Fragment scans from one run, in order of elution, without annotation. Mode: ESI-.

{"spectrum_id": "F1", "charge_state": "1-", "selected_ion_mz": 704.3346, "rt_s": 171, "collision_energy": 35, "mzs": [112.986, 180.973, 473.465, 534.631, 507.584, 150.867, 116.009, 87.976, 83.927, 344.014, 392.186], "intensities": [1.000, 0.085, 0.072, 0.065, 0.063, 0.062, 0.061, 0.058, 0.056, 0.056, 0.056]}

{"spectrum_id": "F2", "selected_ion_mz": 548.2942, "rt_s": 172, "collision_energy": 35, "mzs": [283.263, 480.308, 412.207, 149.006, 495.010, 514.822, 400.903], "intensities": [1.000, 0.809, 0.237, 0.169, 0.150, 0.150, 0.141]}

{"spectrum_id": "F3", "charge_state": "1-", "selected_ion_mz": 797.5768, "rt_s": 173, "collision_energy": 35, "mzs": [797.575, 255.231, 465.302, 249.941, 567.633, 471.337, 247.117, 131.114, 136.091, 111.081, 103.111], "intensities": [1.000, 0.460, 0.225, 0.148, 0.143, 0.143, 0.132, 0.114, 0.104, 0.101, 0.087]}

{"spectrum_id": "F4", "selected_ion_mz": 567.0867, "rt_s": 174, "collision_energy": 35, "mzs": [299.025, 431.031, 282.993, 398.970, 147.174, 246.752, 267.843, 281.184, 219.863, 107.130], "intensities": [1.000, 0.405, 0.395, 0.229, 0.193, 0.185, 0.178, 0.174, 0.170, 0.163]}

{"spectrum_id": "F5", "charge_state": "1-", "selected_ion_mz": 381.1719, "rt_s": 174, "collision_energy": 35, "mzs": [381.172, 116.928, 99.925, 100.933, 115.920, 337.182, 84.938, 369.172], "intensities": [1.000, 0.325, 0.121, 0.070, 0.041, 0.033, 0.030, 0.017]}

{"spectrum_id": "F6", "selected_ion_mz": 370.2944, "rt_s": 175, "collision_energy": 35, "mzs": [190.974, 127.005, 75.012], "intensities": [1.000, 0.993, 0.975]}

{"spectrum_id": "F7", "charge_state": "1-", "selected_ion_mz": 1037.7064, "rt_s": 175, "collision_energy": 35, "mzs": [295.225, 293.210, 310.908, 589.929, 571.922, 248.052, 179.169, 128.098, 112.140], "intensities": [1.000, 0.720, 0.536, 0.507, 0.495, 0.481, 0.419, 0.348, 0.308]}

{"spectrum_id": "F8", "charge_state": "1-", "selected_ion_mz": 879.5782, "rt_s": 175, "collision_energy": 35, "mzs": [820.567, 329.232, 852.261, 353.328, 216.772, 140.918, 97.075], "intensities": [1.000, 0.648, 0.448, 0.421, 0.390, 0.311, 0.218]}

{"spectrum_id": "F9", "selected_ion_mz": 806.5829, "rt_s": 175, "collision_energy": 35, "mzs": [628.521, 806.584, 627.519, 760.615, 402.473, 255.232, 231.149, 739.590, 362.412, 251.155, 126.156, 103.976, 103.026], "intensities": [1.000, 0.918, 0.220, 0.202, 0.151, 0.150, 0.141, 0.141, 0.130, 0.119, 0.096, 0.080, 0.073]}

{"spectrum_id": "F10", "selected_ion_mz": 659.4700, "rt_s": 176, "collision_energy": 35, "mzs": [481.298, 613.394, 480.295, 463.288, 376.240, 375.237, 227.201, 462.286], "intensities": [1.000, 0.889, 0.282, 0.182, 0.101, 0.087, 0.067, 0.063]}

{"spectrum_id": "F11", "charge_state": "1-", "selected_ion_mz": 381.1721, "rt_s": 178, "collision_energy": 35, "mzs": [381.172, 116.928, 99.925, 100.933, 337.183, 84.938, 323.324, 269.299, 319.170, 236.146, 134.843], "intensities": [1.000, 0.398, 0.085, 0.065, 0.043, 0.032, 0.032, 0.029, 0.029, 0.029, 0.026]}

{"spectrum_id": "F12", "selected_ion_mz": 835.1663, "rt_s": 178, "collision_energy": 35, "mzs": [774.531, 255.232, 445.207, 433.800, 566.056, 593.153, 281.247, 317.801, 290.816, 271.069, 125.097, 130.114, 106.942, 114.870, 95.108, 90.090], "intensities": [1.000, 0.933, 0.830, 0.811, 0.768, 0.764, 0.714, 0.701, 0.696, 0.676, 0.610, 0.609, 0.432, 0.426, 0.332, 0.323]}

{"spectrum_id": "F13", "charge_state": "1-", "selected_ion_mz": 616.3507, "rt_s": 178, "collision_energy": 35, "mzs": [572.344, 482.296, 481.298, 551.029, 426.239, 115.132, 519.549, 153.870, 140.970, 182.940, 506.202, 121.927, 342.084], "intensities": [1.000, 0.950, 0.330, 0.224, 0.222, 0.220, 0.214, 0.211, 0.204, 0.198, 0.198, 0.192, 0.187]}

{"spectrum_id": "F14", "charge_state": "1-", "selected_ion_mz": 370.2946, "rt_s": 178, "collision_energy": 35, "mzs": [279.306, 301.720, 109.915, 218.936], "intensities": [1.000, 0.835, 0.727, 0.727]}

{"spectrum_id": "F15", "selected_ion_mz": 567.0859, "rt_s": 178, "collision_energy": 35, "mzs": [431.032, 281.193, 208.766, 548.478, 214.928, 493.469, 228.032, 89.042, 229.289], "intensities": [1.000, 0.782, 0.740, 0.717, 0.709, 0.698, 0.681, 0.649, 0.646]}

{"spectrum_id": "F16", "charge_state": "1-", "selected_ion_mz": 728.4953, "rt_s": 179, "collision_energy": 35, "mzs": [281.248, 438.221, 628.355, 613.006, 91.097, 613.728, 402.142, 652.257, 536.258, 164.098, 122.998, 339.314, 427.867], "intensities": [1.000, 0.817, 0.772, 0.624, 0.615, 0.613, 0.580, 0.579, 0.575, 0.551, 0.543, 0.537, 0.520]}

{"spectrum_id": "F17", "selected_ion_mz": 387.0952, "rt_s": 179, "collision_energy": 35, "mzs": [165.040, 341.195, 164.169, 260.873, 302.671, 150.048, 146.896, 185.074], "intensities": [1.000, 0.778, 0.427, 0.419, 0.399, 0.383, 0.365, 0.362]}

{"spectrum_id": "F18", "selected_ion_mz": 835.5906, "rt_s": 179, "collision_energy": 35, "mzs": [835.590, 281.247, 125.096, 187.096, 525.377, 261.132, 817.578, 327.216, 679.478, 243.122, 553.335, 309.205, 488.753, 437.523, 406.256, 551.350, 393.419, 195.896], "intensities": [1.000, 0.220, 0.218, 0.131, 0.122, 0.078, 0.069, 0.062, 0.061, 0.055, 0.048, 0.042, 0.037, 0.035, 0.034, 0.033, 0.033, 0.032]}

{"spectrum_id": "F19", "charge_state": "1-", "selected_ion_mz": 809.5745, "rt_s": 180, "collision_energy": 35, "mzs": [255.231, 187.097, 125.096, 329.232, 281.247, 158.974, 693.209, 100.933, 255.245, 494.338, 261.132, 286.811, 232.956, 119.926, 99.940, 87.872], "intensities": [1.000, 0.644, 0.603, 0.487, 0.361, 0.323, 0.309, 0.309, 0.293, 0.291, 0.276, 0.242, 0.233, 0.166, 0.152, 0.142]}

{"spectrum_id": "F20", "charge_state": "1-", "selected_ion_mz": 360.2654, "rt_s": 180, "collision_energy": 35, "mzs": [245.031, 188.833, 185.984, 335.018, 219.788, 114.138, 246.264], "intensities": [1.000, 0.960, 0.949, 0.926, 0.924, 0.921, 0.856]}

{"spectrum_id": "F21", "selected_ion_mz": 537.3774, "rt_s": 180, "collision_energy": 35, "mzs": [72.993, 359.096, 112.985, 152.899, 209.216, 134.073, 97.005], "intensities": [1.000, 0.822, 0.545, 0.520, 0.490, 0.484, 0.476]}

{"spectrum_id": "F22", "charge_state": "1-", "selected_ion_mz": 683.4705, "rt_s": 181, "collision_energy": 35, "mzs": [253.216, 507.318, 112.985, 224.274, 148.096, 275.190, 187.862, 202.190, 625.624, 158.975], "intensities": [1.000, 0.435, 0.323, 0.318, 0.314, 0.312, 0.306, 0.287, 0.281, 0.263]}

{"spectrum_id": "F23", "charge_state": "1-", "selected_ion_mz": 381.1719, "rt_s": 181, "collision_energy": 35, "mzs": [381.172, 116.928, 99.925, 222.878, 181.024, 366.310, 313.882, 304.773, 328.344, 64.034], "intensities": [1.000, 0.423, 0.249, 0.207, 0.200, 0.199, 0.189, 0.174, 0.172, 0.163]}

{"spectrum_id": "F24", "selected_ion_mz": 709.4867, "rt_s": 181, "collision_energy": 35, "mzs": [279.232, 281.248, 289.181, 258.858, 627.460, 210.901, 534.031, 90.048, 330.106], "intensities": [1.000, 0.983, 0.725, 0.629, 0.628, 0.605, 0.580, 0.542, 0.541]}

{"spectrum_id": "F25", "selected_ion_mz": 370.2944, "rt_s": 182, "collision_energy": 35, "mzs": [112.985, 326.088, 346.875, 270.898], "intensities": [1.000, 0.809, 0.493, 0.469]}

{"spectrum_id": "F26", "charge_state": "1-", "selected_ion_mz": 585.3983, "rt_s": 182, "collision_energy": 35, "mzs": [173.403, 147.309, 173.412, 147.319, 147.327, 147.291, 147.299, 539.204, 433.637, 93.595, 147.433, 75.030, 147.337, 253.168, 226.404, 224.557, 153.422], "intensities": [1.000, 0.756, 0.475, 0.424, 0.377, 0.284, 0.255, 0.193, 0.189, 0.188, 0.186, 0.185, 0.181, 0.180, 0.180, 0.171, 0.165]}

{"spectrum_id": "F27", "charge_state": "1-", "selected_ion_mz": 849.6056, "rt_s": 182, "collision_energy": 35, "mzs": [849.604, 255.232, 281.247, 399.754, 584.634, 125.096, 285.224, 132.024, 209.988, 134.976, 133.971, 288.132, 117.043, 110.041, 99.908, 105.874], "intensities": [1.000, 0.195, 0.131, 0.074, 0.071, 0.070, 0.063, 0.061, 0.058, 0.056, 0.053, 0.053, 0.046, 0.041, 0.040, 0.037]}

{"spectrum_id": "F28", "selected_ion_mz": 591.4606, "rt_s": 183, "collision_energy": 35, "mzs": [311.221, 349.995, 84.924, 196.844], "intensities": [1.000, 0.434, 0.422, 0.418]}

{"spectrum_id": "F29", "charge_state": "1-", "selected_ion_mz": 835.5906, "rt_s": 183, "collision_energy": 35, "mzs": [835.589, 125.096, 281.247, 187.097, 817.580, 255.231, 261.132, 295.227, 775.527, 416.127, 253.800, 470.444, 452.337, 396.915, 299.862, 579.351, 273.240, 343.792], "intensities": [1.000, 0.269, 0.262, 0.195, 0.187, 0.173, 0.124, 0.105, 0.097, 0.084, 0.073, 0.072, 0.071, 0.069, 0.069, 0.069, 0.066, 0.063]}

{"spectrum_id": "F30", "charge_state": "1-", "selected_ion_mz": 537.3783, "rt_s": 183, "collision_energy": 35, "mzs": [359.096, 537.377, 72.993, 491.194, 108.974], "intensities": [1.000, 0.908, 0.800, 0.587, 0.463]}

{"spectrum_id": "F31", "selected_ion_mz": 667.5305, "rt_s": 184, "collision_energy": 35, "mzs": [255.232, 667.531, 81.960, 498.680, 101.907, 125.096, 361.329, 442.113, 343.334, 133.005], "intensities": [1.000, 0.389, 0.174, 0.155, 0.150, 0.147, 0.143, 0.143, 0.139, 0.135]}

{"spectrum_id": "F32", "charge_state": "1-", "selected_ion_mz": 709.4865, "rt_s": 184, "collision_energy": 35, "mzs": [281.249, 627.464, 289.182, 421.655, 102.114, 308.798, 441.445], "intensities": [1.000, 0.493, 0.421, 0.392, 0.372, 0.349, 0.346]}

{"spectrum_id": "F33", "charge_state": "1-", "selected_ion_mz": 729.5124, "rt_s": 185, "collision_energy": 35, "mzs": [281.249, 327.218, 295.227, 359.151, 248.745, 263.010], "intensities": [1.000, 0.182, 0.129, 0.127, 0.120, 0.120]}

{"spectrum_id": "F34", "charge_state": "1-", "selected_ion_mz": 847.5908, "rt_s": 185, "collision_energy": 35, "mzs": [847.591, 829.576, 255.231, 197.117, 293.211, 639.019, 179.107, 479.157, 125.096, 181.965, 237.096, 355.230, 186.111, 161.967, 242.277, 179.058, 193.214, 125.944], "intensities": [1.000, 0.351, 0.335, 0.166, 0.152, 0.150, 0.126, 0.117, 0.115, 0.112, 0.112, 0.112, 0.103, 0.101, 0.101, 0.101, 0.099, 0.082]}

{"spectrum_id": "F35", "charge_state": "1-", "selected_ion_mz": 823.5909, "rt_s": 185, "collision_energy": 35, "mzs": [823.590, 158.975, 100.933, 255.231, 805.577, 115.920, 155.107, 288.893, 715.937, 531.089, 238.861, 503.873, 204.062, 125.096, 239.760, 237.198, 143.867, 139.117], "intensities": [1.000, 0.169, 0.156, 0.142, 0.138, 0.121, 0.105, 0.098, 0.094, 0.090, 0.089, 0.087, 0.082, 0.082, 0.079, 0.074, 0.069, 0.065]}

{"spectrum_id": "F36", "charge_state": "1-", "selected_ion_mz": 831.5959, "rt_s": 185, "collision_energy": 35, "mzs": [831.595, 179.107, 197.117, 255.232, 281.247, 661.672, 243.851, 473.265, 562.507, 315.826, 161.097, 125.096, 183.006, 158.883, 182.789, 116.061, 115.839], "intensities": [1.000, 0.118, 0.113, 0.108, 0.101, 0.094, 0.084, 0.083, 0.078, 0.073, 0.071, 0.070, 0.067, 0.063, 0.059, 0.055, 0.046]}

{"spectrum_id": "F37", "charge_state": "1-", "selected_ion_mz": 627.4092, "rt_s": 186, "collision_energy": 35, "mzs": [616.713, 104.926, 489.598, 439.158, 237.929, 89.909, 95.989], "intensities": [1.000, 0.985, 0.969, 0.958, 0.935, 0.868, 0.848]}

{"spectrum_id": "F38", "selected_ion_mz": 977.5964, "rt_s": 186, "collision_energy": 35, "mzs": [655.418, 426.950, 347.757, 648.239, 572.982, 150.000, 138.125, 126.030, 102.060, 107.988], "intensities": [1.000, 0.214, 0.208, 0.203, 0.194, 0.184, 0.166, 0.154, 0.125, 0.115]}

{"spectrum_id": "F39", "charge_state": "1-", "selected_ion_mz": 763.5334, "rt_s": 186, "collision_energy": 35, "mzs": [763.534, 627.519, 717.568, 703.535, 527.779, 274.107, 125.096, 227.234, 213.794, 287.053, 163.007, 142.865, 142.825, 99.976], "intensities": [1.000, 0.934, 0.612, 0.336, 0.189, 0.184, 0.183, 0.182, 0.182, 0.181, 0.144, 0.143, 0.140, 0.109]}

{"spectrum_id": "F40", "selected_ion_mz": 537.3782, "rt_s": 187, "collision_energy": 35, "mzs": [459.326, 491.193, 359.096, 253.232, 242.288, 215.186], "intensities": [1.000, 0.823, 0.587, 0.478, 0.427, 0.410]}

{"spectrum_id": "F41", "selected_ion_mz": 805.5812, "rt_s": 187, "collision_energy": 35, "mzs": [805.579, 627.519, 759.616, 165.040, 223.027, 255.232, 239.058, 281.246, 565.168, 587.620, 307.916, 253.846, 225.274, 134.160, 163.012, 91.021], "intensities": [1.000, 0.438, 0.257, 0.241, 0.239, 0.134, 0.109, 0.103, 0.078, 0.075, 0.061, 0.059, 0.057, 0.050, 0.050, 0.046]}

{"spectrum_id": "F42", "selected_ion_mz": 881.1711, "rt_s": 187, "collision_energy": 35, "mzs": [223.027, 311.367, 320.365, 225.006, 637.179, 592.786, 415.957, 554.535, 206.854, 194.052, 153.851, 165.040, 135.949, 125.005], "intensities": [1.000, 0.496, 0.465, 0.454, 0.451, 0.450, 0.443, 0.432, 0.406, 0.394, 0.392, 0.392, 0.330, 0.305]}

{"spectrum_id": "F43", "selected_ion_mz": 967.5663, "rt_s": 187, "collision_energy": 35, "mzs": [655.422, 547.419, 356.966, 927.137, 298.139, 395.125, 558.149, 240.846, 121.967, 97.087, 116.129, 105.938, 96.058, 114.849], "intensities": [1.000, 0.720, 0.650, 0.631, 0.604, 0.603, 0.599, 0.585, 0.493, 0.439, 0.391, 0.381, 0.358, 0.336]}

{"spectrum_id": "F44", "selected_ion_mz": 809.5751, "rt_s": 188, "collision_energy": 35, "mzs": [809.582, 255.231, 791.567, 125.096, 335.950, 297.168, 213.908, 281.247, 346.352, 226.066, 339.110, 136.890, 131.825, 138.043, 100.932, 121.042, 116.080], "intensities": [1.000, 0.307, 0.304, 0.251, 0.108, 0.100, 0.095, 0.092, 0.092, 0.088, 0.084, 0.072, 0.072, 0.071, 0.065, 0.063, 0.054]}

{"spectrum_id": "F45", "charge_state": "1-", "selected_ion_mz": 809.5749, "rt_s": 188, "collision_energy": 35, "mzs": [793.579, 125.096, 499.362, 255.232, 187.097, 555.350, 314.369, 425.310, 243.122, 611.002, 100.933, 679.954, 248.111, 158.974, 127.134, 423.744, 266.942, 117.918], "intensities": [1.000, 0.808, 0.693, 0.619, 0.547, 0.483, 0.418, 0.390, 0.366, 0.360, 0.358, 0.354, 0.348, 0.335, 0.327, 0.302, 0.279, 0.228]}

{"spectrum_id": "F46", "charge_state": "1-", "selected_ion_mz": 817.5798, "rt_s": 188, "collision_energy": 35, "mzs": [817.579, 281.247, 125.096, 187.097, 553.337, 295.227, 799.570, 323.884, 609.487, 383.891, 545.731, 243.122, 246.767, 129.900, 109.082, 101.896, 107.132, 100.933], "intensities": [1.000, 0.263, 0.233, 0.113, 0.104, 0.084, 0.083, 0.081, 0.076, 0.075, 0.075, 0.075, 0.052, 0.048, 0.043, 0.040, 0.038, 0.033]}

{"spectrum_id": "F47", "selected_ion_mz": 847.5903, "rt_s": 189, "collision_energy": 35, "mzs": [847.591, 255.232, 829.576, 281.247, 293.211, 269.765, 434.735, 225.111, 789.673, 125.096, 251.274, 159.870, 209.256, 143.954, 122.072, 111.946, 90.034], "intensities": [1.000, 0.389, 0.226, 0.220, 0.190, 0.128, 0.118, 0.118, 0.117, 0.114, 0.111, 0.094, 0.094, 0.079, 0.070, 0.062, 0.052]}

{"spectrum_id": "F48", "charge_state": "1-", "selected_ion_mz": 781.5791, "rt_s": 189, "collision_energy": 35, "mzs": [781.579, 255.231, 269.211, 774.540, 681.615, 491.118, 632.586, 158.974, 171.102, 151.122, 247.184, 262.317, 111.081, 267.136, 268.726, 253.718, 331.879, 360.651], "intensities": [1.000, 0.275, 0.131, 0.115, 0.111, 0.106, 0.103, 0.094, 0.093, 0.093, 0.092, 0.092, 0.091, 0.090, 0.088, 0.087, 0.087, 0.084]}

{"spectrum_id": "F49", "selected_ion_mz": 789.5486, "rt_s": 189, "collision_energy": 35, "mzs": [789.548, 125.096, 592.159, 512.102, 187.096, 463.116, 478.067, 464.984, 176.939, 108.940, 117.983], "intensities": [1.000, 0.536, 0.222, 0.175, 0.174, 0.170, 0.169, 0.168, 0.143, 0.139, 0.120]}

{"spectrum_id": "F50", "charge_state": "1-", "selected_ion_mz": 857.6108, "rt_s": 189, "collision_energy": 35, "mzs": [857.611, 295.226, 281.247, 579.386, 225.283, 331.860, 573.452, 658.340, 264.179, 197.117, 164.971, 156.023, 114.873], "intensities": [1.000, 0.238, 0.168, 0.160, 0.149, 0.138, 0.132, 0.131, 0.116, 0.111, 0.101, 0.093, 0.087]}

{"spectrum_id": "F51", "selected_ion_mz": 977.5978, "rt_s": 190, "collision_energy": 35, "mzs": [655.420, 702.733, 874.745, 507.212, 306.979, 466.933, 538.768, 811.515, 201.137, 343.214, 192.095, 171.875, 157.891, 115.942, 163.048, 133.052], "intensities": [1.000, 0.203, 0.192, 0.190, 0.178, 0.173, 0.166, 0.164, 0.158, 0.157, 0.130, 0.123, 0.123, 0.122, 0.120, 0.114]}

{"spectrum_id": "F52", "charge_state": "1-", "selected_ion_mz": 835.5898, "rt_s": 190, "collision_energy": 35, "mzs": [835.592, 817.582, 281.247, 255.231, 125.096, 187.097, 558.937, 398.480, 660.963, 217.801, 594.661, 515.215, 272.230, 648.264, 345.878, 103.959], "intensities": [1.000, 0.265, 0.242, 0.188, 0.170, 0.095, 0.083, 0.078, 0.077, 0.076, 0.075, 0.071, 0.071, 0.069, 0.068, 0.048]}

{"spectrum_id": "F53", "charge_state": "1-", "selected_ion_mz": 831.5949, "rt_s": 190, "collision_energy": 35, "mzs": [831.594, 255.232, 281.246, 295.227, 518.450, 422.325, 470.332, 179.107, 456.447, 111.913, 114.083, 132.149, 134.821, 134.005, 97.885], "intensities": [1.000, 0.163, 0.122, 0.109, 0.088, 0.080, 0.080, 0.078, 0.073, 0.060, 0.059, 0.058, 0.058, 0.049, 0.042]}

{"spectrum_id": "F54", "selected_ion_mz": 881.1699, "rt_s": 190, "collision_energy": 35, "mzs": [223.027, 299.026, 165.040, 872.303, 225.007, 370.898, 426.834, 503.295, 201.960, 266.208, 150.947, 162.925, 156.965], "intensities": [1.000, 0.797, 0.743, 0.625, 0.586, 0.546, 0.534, 0.514, 0.487, 0.476, 0.427, 0.405, 0.404]}

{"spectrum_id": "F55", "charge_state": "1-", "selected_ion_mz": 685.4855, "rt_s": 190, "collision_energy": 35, "mzs": [507.317, 253.216, 255.231, 158.974, 281.246, 430.723, 157.822, 432.346, 385.378, 112.985, 472.360, 100.933, 110.983, 115.036, 84.025], "intensities": [1.000, 0.947, 0.632, 0.597, 0.569, 0.559, 0.541, 0.531, 0.516, 0.513, 0.511, 0.479, 0.478, 0.443, 0.440]}

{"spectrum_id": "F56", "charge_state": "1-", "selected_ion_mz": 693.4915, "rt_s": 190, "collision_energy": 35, "mzs": [647.530, 693.490, 257.818, 119.073, 453.535, 248.181, 136.040], "intensities": [1.000, 0.827, 0.749, 0.743, 0.684, 0.627, 0.596]}

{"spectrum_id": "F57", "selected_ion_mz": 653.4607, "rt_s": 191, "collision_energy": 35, "mzs": [633.857, 590.792, 210.034, 443.037, 166.022, 235.122, 131.847], "intensities": [1.000, 0.910, 0.887, 0.877, 0.848, 0.765, 0.728]}

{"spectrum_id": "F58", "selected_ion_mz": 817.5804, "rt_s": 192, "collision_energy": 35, "mzs": [817.579, 125.096, 281.247, 525.377, 797.118, 553.335, 158.974, 213.011, 255.231, 301.959, 187.096, 354.165, 276.916, 377.140, 254.778, 152.027, 91.006], "intensities": [1.000, 0.228, 0.152, 0.098, 0.076, 0.074, 0.072, 0.067, 0.066, 0.065, 0.064, 0.062, 0.058, 0.057, 0.055, 0.049, 0.030]}

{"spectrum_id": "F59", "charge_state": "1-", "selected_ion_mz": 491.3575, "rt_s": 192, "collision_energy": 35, "mzs": [89.024, 100.933, 442.694, 371.372, 215.877, 320.791, 417.936, 327.292, 223.222, 241.731, 263.287, 266.958], "intensities": [1.000, 0.888, 0.880, 0.794, 0.728, 0.706, 0.675, 0.673, 0.641, 0.611, 0.598, 0.582]}

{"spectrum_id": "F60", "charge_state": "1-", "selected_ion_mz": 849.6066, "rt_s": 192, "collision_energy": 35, "mzs": [849.605, 831.594, 255.232, 281.247, 567.352, 171.102, 155.107, 438.102, 678.608, 325.313, 287.771, 500.974, 125.096, 355.392, 662.891, 225.113, 257.303, 231.866], "intensities": [1.000, 0.499, 0.269, 0.188, 0.141, 0.123, 0.097, 0.096, 0.093, 0.079, 0.076, 0.075, 0.074, 0.072, 0.072, 0.071, 0.070, 0.069]}

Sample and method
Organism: Homo sapiens
Acquired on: Obitrap ID-X Tribrid
Clinical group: deceased body donor
Time: 2-10 days (fresh, pre-placement)
Method: HILIC, negative ESI, metabolomics
Material: tibial bone
Decomposition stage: Fresh
Data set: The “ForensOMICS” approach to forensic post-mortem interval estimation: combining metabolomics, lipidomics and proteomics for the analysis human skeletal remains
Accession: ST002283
